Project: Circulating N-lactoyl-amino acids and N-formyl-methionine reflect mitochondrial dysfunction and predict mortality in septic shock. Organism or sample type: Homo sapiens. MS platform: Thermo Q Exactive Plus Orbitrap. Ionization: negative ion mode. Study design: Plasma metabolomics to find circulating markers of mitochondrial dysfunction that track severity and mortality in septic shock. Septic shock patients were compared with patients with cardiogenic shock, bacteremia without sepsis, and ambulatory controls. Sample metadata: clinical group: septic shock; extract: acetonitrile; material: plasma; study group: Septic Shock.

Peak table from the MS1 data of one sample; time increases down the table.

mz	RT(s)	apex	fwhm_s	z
683.194	288	1.1e6	5	1
514.137	288	9.9e5	6	1
756.283	288	8.1e5	6	1
536.151	288	4.7e5	6	-
471.126	288	3.3e5	6	1
389.182	288	2.7e5	5	-
513.141	288	2.6e5	5	-
389.084	288	2.2e5	13	-
498.141	288	1.7e5	5	-
236.060	288	1.6e5	7	-
256.119	288	1.5e5	6	-
544.178	288	1.4e5	5	-
571.040	288	1.4e5	5	-
384.047	288	1.2e5	5	-
360.130	288	1.2e5	6	-
573.037	288	1.2e5	5	-
226.987	288	1.0e5	8	-
547.178	288	9.7e4	5	-
655.165	288	8.4e4	8	-
263.009	288	8.2e4	13	-
429.189	288	7.2e4	5	-
329.087	288	7.2e4	11	-
287.077	288	6.3e4	7	-
324.073	288	6.0e4	8	-
357.083	288	5.8e4	5	-
93.035	288	5.2e4	14	-
246.008	288	4.4e4	9	-
343.995	288	4.4e4	11	-
71.014	289	5.2e5	15	-
506.152	289	4.9e5	11	1
196.062	289	2.8e5	6	-
191.020	289	2.4e5	14	-
244.094	289	2.1e5	7	-
136.040	289	1.8e5	7	-
278.067	289	1.4e5	9	-
154.062	289	1.3e5	7	-
342.083	289	1.2e5	7	-
98.949	289	1.1e5	18	-
516.184	289	9.0e4	6	-
541.265	289	7.9e4	5	-
